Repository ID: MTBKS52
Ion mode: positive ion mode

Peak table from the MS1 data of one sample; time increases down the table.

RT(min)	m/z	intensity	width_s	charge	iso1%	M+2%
14.06	158.962	1.3e1	5	-	-	-
14.06	457.198	1.1e1	7	-	-	-
14.07	356.280	1.1e1	3	-	-	-
14.07	526.384	1.1e1	4	-	-	-
14.07	487.352	1.1e1	6	-	-	-
14.08	223.984	2.5e1	15	-	-	-
14.08	313.892	1.5e1	7	-	-	-
14.09	115.970	2.5e1	3	-	-	-
14.10	241.883	2.0e1	6	-	-	-
14.10	443.304	1.3e1	3	-	-	-
14.10	156.987	1.1e1	3	-	-	-
14.10	100.019	1.7e1	4	-	-	-
14.11	352.309	3.9e1	7	-	-	-
14.11	113.021	2.9e1	4	-	-	-
14.11	101.075	2.2e1	5	-	-	-
14.11	606.561	1.3e1	9	-	-	-
14.12	145.956	2.1e1	5	-	-	-
14.12	417.226	1.8e1	7	-	-	-
14.12	374.276	1.2e1	5	-	-	-
14.12	399.293	1.1e1	7	-	-	-
14.12	538.502	1.0e1	5	-	-	-
14.13	101.514	1.2e1	11	-	-	-
14.14	337.139	3.7e1	3	-	-	-
14.14	333.135	2.0e1	5	-	-	-
14.14	338.125	1.5e1	4	-	-	-
14.16	658.572	1.0e1	6	-	-	-
14.17	186.974	2.6e1	4	-	-	-
14.17	100.014	1.9e1	5	-	-	-
14.17	158.966	1.4e1	4	-	-	-
14.18	101.078	2.5e1	16	-	-	-
14.18	115.970	2.3e1	5	-	-	-
14.18	480.439	1.2e1	2	-	-	-
14.18	114.021	1.2e1	8	-	-	-
14.19	101.015	1.6e1	3	-	-	-
14.20	284.900	2.8e1	8	-	-	-
14.21	693.401	3.2e1	6	-	-	-
14.21	590.534	1.1e1	10	-	-	-
14.21	712.415	6.1e1	4	-	-	-
14.21	385.174	3.9e1	4	2	44	-
14.21	273.073	1.3e1	8	-	-	-
14.21	562.518	1.1e1	6	-	-	-
14.22	110.025	1.9e1	18	-	-	-
14.23	728.441	5.0e1	6	-	-	-
14.23	141.986	4.1e1	3	-	-	-
14.24	113.019	3.1e1	8	-	-	-
14.25	145.959	2.2e1	4	-	-	-
14.26	112.522	3.9e1	21	-	-	-
14.26	384.677	2.8e1	6	-	-	-
14.26	625.267	1.2e1	4	-	-	-
14.27	552.511	1.6e1	6	-	-	-
14.27	244.878	1.1e1	2	-	-	-
14.27	110.021	2.0e1	14	-	-	-
14.27	767.327	1.3e1	4	-	-	-
14.28	433.218	2.7e1	4	-	-	-
14.28	617.368	1.7e1	5	-	-	-
14.28	602.488	1.0e1	7	-	-	-
14.29	142.987	1.8e1	5	-	-	-
14.29	338.267	1.8e1	3	-	-	-
14.30	540.163	2.0e1	5	-	-	-
14.30	468.433	1.1e1	3	-	-	-
14.30	138.987	1.0e1	4	-	-	-
14.31	141.982	5.7e1	8	-	-	-
14.31	263.230	5.7e1	5	-	-	-
14.31	223.981	3.0e1	2	-	-	-
14.32	607.130	1.1e1	5	-	-	-
14.32	113.966	1.1e1	6	-	-	-
14.32	467.253	1.7e1	5	-	-	-
14.33	100.018	2.4e1	5	-	-	-
14.33	540.501	1.2e1	3	-	-	-
14.33	580.561	1.1e1	6	-	-	-
14.33	522.463	1.1e1	5	-	-	-
14.35	186.980	3.3e1	10	-	-	-
14.35	610.571	1.2e1	5	-	-	-
14.36	113.022	2.6e1	4	-	-	-
14.36	165.989	1.7e1	4	-	-	-
14.36	100.014	1.6e1	3	-	-	-
14.37	101.079	2.4e1	5	-	-	-
14.37	562.506	1.0e1	3	-	-	-
14.38	182.966	4.0e1	6	-	-	-
14.38	467.235	2.3e1	5	-	-	-
14.38	101.515	1.3e1	7	-	-	-
14.38	480.447	1.3e1	4	-	-	-
14.38	271.087	4.8e1	4	-	-	-
14.39	141.000	4.4e1	21	-	-	-
14.39	542.156	2.1e1	4	-	-	-
14.40	639.078	2.8e1	3	-	-	-
14.40	312.254	2.5e1	5	-	-	-
14.40	110.024	2.4e1	12	-	-	-
14.41	241.882	1.7e1	11	-	-	-
14.41	545.330	1.1e1	5	-	-	-
14.42	291.597	1.5e1	4	-	-	-
14.43	537.155	2.7e1	5	-	-	-
14.43	144.980	1.5e1	10	-	-	-
14.43	186.973	3.0e1	3	-	-	-
14.43	142.993	2.1e1	3	-	-	-
14.43	550.490	1.2e1	4	-	-	-
14.43	548.479	1.2e1	10	-	-	-
14.44	223.987	2.8e1	10	-	-	-
14.44	536.143	1.7e1	3	-	-	-
14.45	269.089	1.4e1	7	-	-	-
14.45	634.576	1.3e1	5	-	-	-
14.46	483.238	4.7e1	5	1	26	-
14.46	622.577	1.4e1	7	-	-	-
14.46	482.447	1.3e1	4	-	-	-
14.46	540.522	1.0e1	5	-	-	-
14.47	467.240	3.1e1	4	-	-	-
14.47	512.491	1.1e1	8	-	-	-
14.49	578.519	1.5e1	6	-	-	-
14.49	478.422	1.3e1	3	-	-	-
14.50	138.980	1.1e1	5	-	-	-
14.51	449.231	3.5e1	6	-	-	-
14.51	245.872	2.1e1	5	-	-	-
14.51	101.014	1.3e1	10	-	-	-
14.52	145.956	2.9e1	7	-	-	-
14.52	1021.366	2.2e1	4	-	-	-
14.52	291.597	2.1e1	7	-	-	-
14.52	538.499	1.8e1	5	-	-	-
14.52	580.548	1.7e1	3	-	-	-
14.53	540.514	1.3e1	10	-	-	-
14.54	110.020	1.9e1	7	-	-	-
14.54	144.984	1.8e1	11	-	-	-
14.54	338.320	1.1e1	10	-	-	-
14.54	965.458	3.9e1	7	-	-	-
14.54	482.440	1.4e1	4	-	-	-
14.54	686.078	1.1e1	4	-	-	-
14.54	652.605	1.1e1	4	-	-	-
14.54	512.191	1.0e1	6	-	-	-
14.55	271.088	4.9e1	10	-	-	-
14.55	641.072	2.2e1	13	-	-	-
14.55	602.513	1.0e1	3	-	-	-
14.56	506.430	1.8e1	4	-	-	-
14.56	622.588	1.2e1	3	-	-	-
14.57	639.079	2.8e1	6	-	-	-
14.57	1021.374	2.5e1	8	-	-	-
14.57	610.579	2.0e1	3	-	-	-
14.57	511.196	1.7e1	6	-	-	-
14.57	137.969	1.2e1	7	-	-	-
14.58	494.438	2.5e1	11	-	-	-
14.58	582.552	1.3e1	5	-	-	-
14.58	138.984	1.2e1	4	-	-	-
14.59	223.983	2.7e1	8	-	-	-
14.59	580.548	2.4e1	4	-	-	-
14.59	141.954	1.7e1	4	-	-	-
14.59	539.500	1.0e1	4	-	-	-
14.60	143.962	6.3e1	25	-	-	-
14.60	113.021	3.0e1	5	-	-	-
14.60	101.514	1.0e1	3	-	-	-
14.60	110.022	1.9e1	5	-	-	-
14.60	562.493	1.7e1	10	-	-	-
14.60	535.483	1.0e1	5	-	-	-
14.61	433.220	1.8e1	7	-	-	-
14.61	988.451	1.3e1	4	-	-	-
14.62	550.498	1.6e1	6	-	-	-
14.62	632.572	1.5e1	6	-	-	-
14.62	114.018	1.4e1	5	-	-	-
14.63	540.153	5.0e1	2	-	-	-
14.63	965.466	3.2e1	6	1	50	-
14.63	257.253	2.6e1	4	-	-	-
14.63	947.449	1.1e1	7	-	-	-
14.64	516.442	1.1e1	5	-	-	-
14.65	538.482	1.8e1	4	-	-	-
14.65	466.411	1.7e1	5	-	-	-
14.65	269.083	1.5e1	4	-	-	-
14.65	101.512	1.3e1	3	-	-	-
14.65	478.420	1.2e1	5	-	-	-
14.65	312.252	3.6e1	14	-	-	-
14.65	290.600	3.0e1	6	-	-	-
14.65	537.162	2.2e1	3	-	-	-
14.65	647.576	1.5e1	4	-	-	-
14.66	143.966	6.2e1	5	-	-	-
14.66	243.877	4.8e1	11	-	-	-
14.66	552.515	2.3e1	11	-	-	-
14.66	142.991	2.2e1	7	-	-	-
14.66	144.989	1.8e1	7	-	-	-
14.66	100.019	1.6e1	4	-	-	-
14.67	542.162	3.0e1	6	-	-	-
14.67	518.440	2.4e1	4	-	-	-
14.67	685.075	2.2e1	22	-	-	-
14.67	110.023	1.7e1	8	-	-	-
14.67	607.149	1.5e1	7	-	-	-
14.69	101.076	2.7e1	24	-	-	-
14.69	966.452	1.9e1	4	-	-	-
14.69	687.081	1.9e1	4	-	-	-
14.69	616.533	1.5e1	5	-	-	-
14.69	646.566	1.3e1	5	-	-	-
14.69	570.460	1.1e1	5	-	-	-
14.69	567.533	1.1e1	4	-	-	-
14.70	536.152	2.0e1	6	-	-	-
14.70	987.442	2.0e1	4	-	-	-
14.70	732.387	1.8e1	6	-	-	-
14.71	506.441	2.7e1	3	-	-	-
14.71	537.154	2.5e1	3	-	-	-
14.71	608.560	1.8e1	6	-	-	-
14.71	550.505	1.7e1	4	-	-	-
14.71	314.268	1.7e1	4	-	-	-
14.71	576.510	1.8e1	10	-	-	-
14.72	540.156	4.6e1	9	-	-	-
14.72	592.537	2.3e1	7	-	-	-
14.72	543.165	2.3e1	16	-	-	-
14.72	532.446	2.2e1	4	-	-	-
14.72	538.486	2.2e1	5	-	-	-
14.72	433.204	1.4e1	3	-	-	-
14.72	542.426	1.2e1	6	-	-	-
14.72	638.631	1.2e1	3	-	-	-
14.73	271.090	3.7e1	3	2	30	-
14.73	284.902	3.0e1	5	-	-	-
14.73	510.478	2.5e1	4	-	-	-
14.73	241.881	2.4e1	5	-	-	-
14.73	508.236	2.3e1	10	-	-	-
14.73	534.460	2.1e1	5	-	-	-
14.73	641.074	1.9e1	5	-	-	-
14.73	574.501	1.5e1	3	-	-	-
14.73	480.410	1.4e1	3	-	-	-
14.74	146.984	1.4e1	7	-	-	-
14.74	660.603	1.3e1	5	-	-	-
14.76	548.477	2.2e1	8	-	-	-
14.76	532.464	1.7e1	4	-	-	-
14.76	270.592	1.5e1	3	-	-	-
14.76	245.875	2.9e1	5	-	-	-
14.76	522.475	2.3e1	5	-	-	-
14.76	580.541	2.2e1	6	-	-	-
14.76	580.172	1.5e1	3	-	-	-
14.76	605.551	1.3e1	3	-	-	-
14.77	480.421	2.4e1	5	-	-	-
14.77	622.578	2.1e1	7	-	-	-
14.77	468.420	1.9e1	3	-	-	-
14.77	578.149	1.5e1	4	-	-	-
14.78	578.522	2.4e1	5	-	-	-
14.78	510.468	2.4e1	4	-	-	-
14.78	494.439	2.0e1	3	-	-	-
14.78	156.991	1.1e1	6	-	-	-
14.79	302.963	2.9e1	12	-	-	-
14.79	485.264	2.1e1	3	-	-	-
14.79	512.479	1.4e1	4	-	-	-
14.79	453.776	1.3e1	6	-	-	-
14.79	579.542	1.1e1	3	-	-	-
14.79	609.555	1.0e1	3	-	-	-
14.80	141.983	6.0e1	5	-	-	-
14.80	449.239	3.1e1	5	-	-	-
14.80	564.513	2.5e1	8	-	-	-
14.80	602.516	1.4e1	5	-	-	-
14.80	313.889	1.2e1	5	-	-	-
14.81	594.554	3.3e1	10	-	-	-
14.81	534.471	2.9e1	4	-	-	-
14.81	536.483	2.5e1	5	-	-	-
14.81	606.540	2.4e1	4	-	-	-
14.81	522.463	2.3e1	9	-	-	-
14.81	632.573	2.3e1	5	1	49	-
14.81	568.541	2.0e1	6	-	-	-
14.82	518.429	1.7e1	7	-	-	-
14.82	560.483	1.6e1	3	-	-	-
14.82	101.014	1.3e1	6	-	-	-
14.82	508.448	3.1e1	6	-	-	-
14.82	535.480	2.0e1	6	-	-	-
14.83	541.168	6.2e1	15	-	-	-
14.83	604.549	2.8e1	6	-	-	-
14.83	536.475	2.8e1	6	-	-	-
14.83	314.263	2.1e1	5	-	-	-
14.83	470.440	1.6e1	6	-	-	-
14.84	271.089	2.6e1	6	-	-	-
14.84	510.476	2.4e1	4	-	-	-
14.84	494.449	1.9e1	4	-	-	-
14.84	630.549	1.5e1	6	-	-	-
14.84	674.609	1.4e1	9	-	-	-
14.86	523.473	1.6e1	5	-	-	-
14.86	654.543	1.2e1	5	-	-	-
14.87	542.165	2.2e1	7	-	-	-
14.87	567.533	1.1e1	7	-	-	-
14.87	590.523	3.2e1	4	-	-	-
14.87	142.996	3.0e1	9	-	-	-
14.87	468.423	2.0e1	10	-	-	-
14.88	578.532	2.9e1	5	1	47	-
14.88	597.586	1.2e1	3	-	-	-
14.89	589.497	1.2e1	4	-	-	-
14.90	482.441	2.6e1	8	-	-	-
14.90	568.534	2.1e1	5	-	-	-
14.90	138.981	1.9e1	7	-	-	-
14.90	614.524	1.7e1	4	-	-	-
14.91	223.981	4.0e1	5	1	18	-
14.91	101.018	2.9e1	5	-	-	-
14.91	620.569	2.7e1	6	-	-	-
14.91	311.246	2.1e1	5	-	-	-
14.91	577.513	1.9e1	5	-	-	-
14.91	313.896	1.7e1	8	-	-	-
14.91	718.672	1.1e1	5	-	-	-
14.92	413.262	1.9e1	6	-	-	-
14.92	117.963	1.9e1	4	-	-	-
14.92	100.964	1.2e1	6	-	-	-
14.93	508.460	3.9e1	6	-	-	-
14.93	578.522	3.8e1	5	-	-	-
14.93	538.509	2.7e1	7	-	-	-
14.93	606.559	2.5e1	7	-	-	-
14.93	114.017	1.4e1	3	-	-	-
14.93	590.532	2.6e1	3	-	-	-
14.93	544.455	2.2e1	4	-	-	-
14.93	543.161	2.1e1	3	-	-	-
14.93	498.473	2.1e1	4	-	-	-
14.93	690.636	1.7e1	4	-	-	-
14.94	520.457	3.2e1	5	-	-	-
14.94	634.586	2.5e1	6	-	-	-
14.94	614.553	1.6e1	5	-	-	-
14.94	605.546	1.5e1	4	-	-	-
14.94	691.437	1.2e1	5	-	-	-
14.95	256.908	1.5e1	7	-	-	-
14.95	600.518	1.3e1	5	-	-	-
14.96	284.902	4.1e1	10	-	-	-
14.96	536.482	3.8e1	7	-	-	-
14.96	270.083	2.1e1	5	-	-	-
14.96	156.991	2.0e1	5	-	-	-
14.96	663.607	1.4e1	6	-	-	-
14.96	101.974	1.3e1	4	-	-	-
14.97	494.451	2.9e1	3	-	-	-
14.97	492.434	2.1e1	6	-	-	-
14.97	354.317	2.0e1	3	-	-	-
14.97	558.466	1.7e1	14	-	-	-
14.97	103.958	1.1e1	4	-	-	-
14.98	618.555	2.7e1	7	-	-	-
14.98	645.562	1.3e1	6	-	-	-
14.98	229.137	1.3e1	5	-	-	-
14.98	481.428	1.2e1	5	-	-	-
14.98	223.987	4.2e1	8	-	-	-
14.98	144.982	3.2e1	7	-	-	-
14.98	576.521	3.0e1	10	-	-	-
14.98	376.304	2.8e1	6	-	-	-
14.98	101.013	2.4e1	5	-	-	-
14.98	484.459	1.9e1	3	-	-	-
14.99	622.595	2.7e1	3	-	-	-
14.99	533.451	1.6e1	5	-	-	-
14.99	509.459	1.5e1	3	-	-	-
15.00	552.511	3.5e1	7	-	-	-
15.00	526.497	2.6e1	3	1	50	-
15.00	630.545	2.3e1	4	-	-	-
15.00	647.382	2.1e1	5	-	-	-
15.00	511.466	1.6e1	5	-	-	-
15.00	504.421	1.2e1	4	-	-	-
15.01	115.969	5.4e1	11	-	-	-
15.01	510.472	3.7e1	5	-	-	-
15.01	578.529	3.4e1	3	-	-	-
15.01	537.496	1.7e1	3	-	-	-
15.01	927.170	1.3e1	4	-	-	-
15.02	165.994	3.7e1	12	-	-	-
15.03	735.416	3.1e1	4	-	-	-
15.03	604.533	2.9e1	7	-	-	-
15.03	482.443	2.6e1	4	-	-	-
15.03	559.345	2.6e1	4	-	-	-
15.03	506.436	2.5e1	3	-	-	-
15.04	656.549	1.3e1	3	-	-	-
15.04	145.957	4.7e1	20	-	-	-
15.04	618.556	3.0e1	3	-	-	-
15.04	568.535	2.7e1	9	-	-	-
15.04	560.485	2.5e1	8	-	-	-
15.04	532.446	2.4e1	5	-	-	-
15.04	207.019	1.0e1	3	-	-	-
15.05	156.994	2.4e1	8	-	-	-
15.05	480.423	2.1e1	2	-	-	-
15.05	633.573	1.6e1	3	-	-	-
15.06	101.077	4.6e1	10	-	-	-
15.06	522.467	3.7e1	11	-	-	-
15.06	605.543	1.4e1	3	-	-	-
15.06	504.433	1.2e1	3	-	-	-
15.06	111.471	1.0e1	5	-	-	-
15.07	284.900	4.1e1	4	-	-	-
15.07	620.570	3.8e1	9	-	-	-
15.07	564.520	3.7e1	3	-	-	-
15.07	313.891	3.2e1	7	-	-	-
15.07	453.759	3.0e1	6	-	-	-
15.07	546.472	3.0e1	6	-	-	-
15.07	646.579	2.3e1	3	-	-	-
15.07	674.597	1.8e1	6	-	-	-
15.07	758.531	1.2e1	5	-	-	-
15.08	508.457	3.6e1	4	-	-	-
15.08	554.528	3.2e1	4	-	-	-
15.08	138.983	3.2e1	10	-	-	-
15.08	602.523	2.2e1	5	-	-	-
15.08	587.503	1.3e1	5	-	-	-
15.09	524.480	3.5e1	13	-	-	-
15.09	588.511	2.9e1	6	-	-	-
15.09	494.783	1.8e1	8	-	-	-
15.09	570.437	1.4e1	3	-	-	-
15.09	102.136	1.3e1	7	-	-	-
15.09	273.161	1.2e1	4	-	-	-
15.09	115.970	6.2e1	28	-	-	-
15.09	145.958	5.9e1	20	-	-	-
15.09	165.990	4.5e1	6	-	-	-
15.09	142.991	4.0e1	15	-	-	-
15.09	522.476	3.9e1	3	-	-	-
15.09	114.021	3.0e1	20	-	-	-
15.09	525.476	2.4e1	4	-	-	-
15.09	551.499	1.9e1	4	-	-	-
15.09	535.476	1.8e1	8	-	-	-
15.09	628.527	1.8e1	6	-	-	-
15.09	124.972	1.6e1	6	-	-	-
15.09	500.491	1.2e1	5	-	-	-
15.10	590.534	4.0e1	5	-	-	-
15.10	548.476	3.9e1	6	-	-	-
15.10	565.512	2.0e1	7	-	-	-
15.10	630.563	2.0e1	4	-	-	-
15.10	581.550	1.6e1	3	-	-	-
15.11	465.232	2.4e1	8	-	-	-
15.11	314.265	2.4e1	5	-	-	-
